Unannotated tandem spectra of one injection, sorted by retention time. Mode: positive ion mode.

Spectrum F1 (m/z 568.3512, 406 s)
strong (>30%): 568.3500
medium (5-30%): 307.2658
weak (<5%): 89.0623 131.0729 133.0859 158.9640 177.1103 308.2708 502.3129 566.3355

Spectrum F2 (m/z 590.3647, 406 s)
strong (>30%): 590.3630
medium (5-30%): 307.2664
weak (<5%): 89.0589 133.0848 177.1133 308.2692 524.3253 587.3518 587.8367 588.3505

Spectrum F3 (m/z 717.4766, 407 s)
strong (>30%): 717.4762

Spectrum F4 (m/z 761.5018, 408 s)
strong (>30%): 761.5019
weak (<5%): 140.0693 226.9517

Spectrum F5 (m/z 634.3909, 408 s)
strong (>30%): 631.4290 634.3887
medium (5-30%): 307.2646 568.3473 630.4219 632.4355
weak (<5%): 226.9485 568.8573

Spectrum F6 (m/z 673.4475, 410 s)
strong (>30%): 673.4489
weak (<5%): 200.9530 226.9505 227.2005 228.2074 262.9210 670.4028

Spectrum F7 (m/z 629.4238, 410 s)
strong (>30%): 629.4223
weak (<5%): 144.0747 158.9633 177.1116 227.2011

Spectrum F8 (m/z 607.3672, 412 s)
strong (>30%): 607.3667
medium (5-30%): 227.1993
weak (<5%): 133.0864 200.9521 228.2059 307.2614 541.3295 541.8284 542.3283 605.3903

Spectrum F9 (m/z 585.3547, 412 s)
strong (>30%): 585.3531
medium (5-30%): 227.2005
weak (<5%): 133.0855 177.1109 228.2038 519.3120 519.8161 558.0159 582.3418

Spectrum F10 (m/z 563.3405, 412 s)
strong (>30%): 563.3394
medium (5-30%): 227.2001
weak (<5%): 89.0605 133.0868 228.2063 307.2643 497.2991

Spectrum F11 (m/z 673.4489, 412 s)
strong (>30%): 673.4484
medium (5-30%): 200.9517 607.3632
weak (<5%): 216.9192 226.9504 405.2141 607.8699

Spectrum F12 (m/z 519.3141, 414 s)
strong (>30%): 519.3136
medium (5-30%): 227.2005
weak (<5%): 228.2045 277.0942 453.2762 453.7766 516.3084

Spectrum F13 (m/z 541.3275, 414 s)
strong (>30%): 541.3274
medium (5-30%): 227.2021 431.2612 475.2856 475.7914
weak (<5%): 233.0710 431.7636 432.2822 453.7711 476.2934

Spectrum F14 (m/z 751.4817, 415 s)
strong (>30%): 751.4823
weak (<5%): 751.8492

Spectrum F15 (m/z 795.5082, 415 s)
strong (>30%): 795.5084
weak (<5%): 795.8856

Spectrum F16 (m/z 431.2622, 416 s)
strong (>30%): 227.2003 431.2607
medium (5-30%): 89.0599 133.0872 174.0724 196.0842 218.0980 228.2047 229.2089 428.7519

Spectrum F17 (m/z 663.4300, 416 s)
strong (>30%): 663.4306
weak (<5%): 463.2533

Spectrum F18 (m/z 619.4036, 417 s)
strong (>30%): 619.4043
weak (<5%): 419.2261

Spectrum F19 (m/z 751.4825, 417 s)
strong (>30%): 751.4823
weak (<5%): 619.4039

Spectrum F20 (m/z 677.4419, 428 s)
strong (>30%): 677.4449
medium (5-30%): 158.9639
weak (<5%): 200.9550

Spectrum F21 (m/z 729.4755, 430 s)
strong (>30%): 729.4745
medium (5-30%): 227.1968 727.4334
weak (<5%): 128.9585 727.9441

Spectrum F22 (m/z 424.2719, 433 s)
strong (>30%): 220.9341 424.2671
medium (5-30%): 324.3320

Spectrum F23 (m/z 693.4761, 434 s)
strong (>30%): 693.4761
weak (<5%): 216.9225 226.9497

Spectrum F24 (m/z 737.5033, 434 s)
strong (>30%): 737.5012
weak (<5%): 200.9504 216.9265 226.9486 303.2317 307.2633 694.0633

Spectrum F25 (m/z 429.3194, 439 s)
strong (>30%): 429.3197
medium (5-30%): 311.2950 312.2976
weak (<5%): 90.9760 158.9644

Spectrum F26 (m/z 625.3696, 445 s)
strong (>30%): 622.0288
medium (5-30%): 540.0060 623.0323
weak (<5%): 393.9711 477.9888 541.0107 558.0175

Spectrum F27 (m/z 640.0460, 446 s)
strong (>30%): 640.0443
medium (5-30%): 128.9530 133.0871 158.9642 227.1990 596.0224 596.3434
weak (<5%): 80.9479 95.0852 307.2627

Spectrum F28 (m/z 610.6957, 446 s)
strong (>30%): 610.6934
medium (5-30%): 64.9780 200.9519 336.9202 567.0002 570.3196 607.3814
weak (<5%): 133.0866 226.9502 607.8892

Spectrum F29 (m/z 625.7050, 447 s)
strong (>30%): 622.0291 623.0328
medium (5-30%): 393.9710 475.9958 477.9900 540.0078 541.0120 558.0148 624.0359 625.7050

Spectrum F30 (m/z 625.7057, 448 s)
strong (>30%): 622.0286 623.0319
medium (5-30%): 393.9705 477.9872 540.0076 541.0098 558.0196 624.0361 625.7056
weak (<5%): 475.9932

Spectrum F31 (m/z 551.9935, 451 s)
strong (>30%): 551.9937
medium (5-30%): 216.9239 307.2681 519.8347 549.3337
weak (<5%): 519.3339 525.2823 548.8158

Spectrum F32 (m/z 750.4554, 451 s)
strong (>30%): 750.4536
medium (5-30%): 307.2637
weak (<5%): 89.0606 95.0864 133.0858 226.9504 308.2666 633.4274 684.4125 684.9064

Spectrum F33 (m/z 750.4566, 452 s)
strong (>30%): 750.4545
weak (<5%): 90.9771 109.1024 133.0891 158.9654 226.9535 307.2629 308.2664 684.4243 684.9230

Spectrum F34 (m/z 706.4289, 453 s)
strong (>30%): 706.4288
weak (<5%): 133.0845 158.9647 216.9243 226.9485 307.2651 308.2623 309.2685 640.3847 644.0050

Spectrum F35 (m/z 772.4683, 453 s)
strong (>30%): 772.4666
medium (5-30%): 226.9518 255.2304 706.4249 706.9326
weak (<5%): 133.0853 200.9523 232.9117 307.2643 707.4304

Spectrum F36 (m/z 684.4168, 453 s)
strong (>30%): 684.4161
medium (5-30%): 307.2639
weak (<5%): 89.0625 177.1133 200.9514 216.9231 226.9525 308.2702 309.2754 507.2792

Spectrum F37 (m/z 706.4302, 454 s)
strong (>30%): 706.4299
weak (<5%): 158.9635 226.9505 307.2621 507.2719 640.3867 640.8969 644.0048 680.7421 704.4493

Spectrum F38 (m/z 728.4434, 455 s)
strong (>30%): 728.4411
medium (5-30%): 158.9619 200.9532 226.9543 255.2300 507.2700 662.4032 662.9009
weak (<5%): 90.9762 218.9186

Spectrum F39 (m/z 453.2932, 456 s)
strong (>30%): 453.2910 453.7926

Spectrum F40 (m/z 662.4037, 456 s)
strong (>30%): 662.4034
medium (5-30%): 200.9540 659.4248
weak (<5%): 216.9225 264.9308 596.3636 659.7273

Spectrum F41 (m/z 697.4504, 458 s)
strong (>30%): 697.4510
medium (5-30%): 200.9520 226.9502
weak (<5%): 90.9781 158.9639 662.9022

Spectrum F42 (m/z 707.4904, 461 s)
strong (>30%): 707.4921

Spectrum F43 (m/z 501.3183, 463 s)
strong (>30%): 501.3181
medium (5-30%): 90.9771 158.9646 226.9510

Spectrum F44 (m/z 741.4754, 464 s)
strong (>30%): 738.4532 738.9587 741.4748
medium (5-30%): 200.9511 739.4563 739.9585
weak (<5%): 158.9638 283.2620 672.4202 737.9625

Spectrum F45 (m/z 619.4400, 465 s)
strong (>30%): 619.4401
medium (5-30%): 393.9708 475.9962 477.9902 540.0067 558.0189
weak (<5%): 331.9554 413.9764 415.9721 455.9895

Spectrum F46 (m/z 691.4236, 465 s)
strong (>30%): 691.4237
weak (<5%): 177.1116 200.9530 216.9231 226.9500 283.2651 307.2623 308.2741 620.4350 670.0767

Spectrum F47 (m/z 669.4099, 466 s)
strong (>30%): 669.4106
weak (<5%): 89.0602 190.9244 200.9538 226.9493 283.2606 307.2638 308.2658 626.7188 667.4283

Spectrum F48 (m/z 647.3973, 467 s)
strong (>30%): 647.3971
weak (<5%): 200.9530 307.2638 645.3892

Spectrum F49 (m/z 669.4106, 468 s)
strong (>30%): 669.4117
medium (5-30%): 200.9532 603.3734 603.8690 604.3702
weak (<5%): 226.9519 326.8957 336.9287

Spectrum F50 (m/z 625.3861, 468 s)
strong (>30%): 622.0289 625.3842
medium (5-30%): 540.0054 623.0319
weak (<5%): 477.9901 558.0175

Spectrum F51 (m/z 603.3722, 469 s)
strong (>30%): 603.3710
weak (<5%): 95.0864 307.2640

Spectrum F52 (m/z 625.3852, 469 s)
strong (>30%): 622.0285
medium (5-30%): 477.9886 540.0054 623.0323 625.3851
weak (<5%): 393.9696 475.9925 558.0161

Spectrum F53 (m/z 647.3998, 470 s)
strong (>30%): 581.3571 581.8591 647.3972
medium (5-30%): 200.9531 582.3542
weak (<5%): 158.9631 644.4026

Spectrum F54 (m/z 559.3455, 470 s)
strong (>30%): 559.3453
weak (<5%): 307.2625

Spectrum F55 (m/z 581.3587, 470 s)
strong (>30%): 581.3584
weak (<5%): 307.2616

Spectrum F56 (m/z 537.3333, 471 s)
strong (>30%): 537.3324
weak (<5%): 133.0874 307.2638

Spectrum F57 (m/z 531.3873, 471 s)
strong (>30%): 531.3848
medium (5-30%): 307.2613
weak (<5%): 109.1009 200.9510 243.1230

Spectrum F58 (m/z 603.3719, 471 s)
strong (>30%): 537.3320 537.8315 603.3740
medium (5-30%): 90.9795 128.9541 200.9527 216.9217 232.9102 262.9243 538.3397

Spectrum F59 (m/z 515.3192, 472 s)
strong (>30%): 515.3187
weak (<5%): 95.0857 133.0876 307.2652

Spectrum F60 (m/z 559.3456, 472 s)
strong (>30%): 559.3458
medium (5-30%): 493.3062
weak (<5%): 200.9541 216.9229 218.9199 226.9514 307.2659 493.8046 494.3090

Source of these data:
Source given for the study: Marine Sediment
Mass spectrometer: impact
Sample: extract: 50% methanol; material: marine reef sediment; method: C18 RP-UHPLC, positive mode, Bruker maXis Impact
Project: SEED Sediment Samples Dec 2018
Keywords: Marine Sediment, Reef, Soil
Accession: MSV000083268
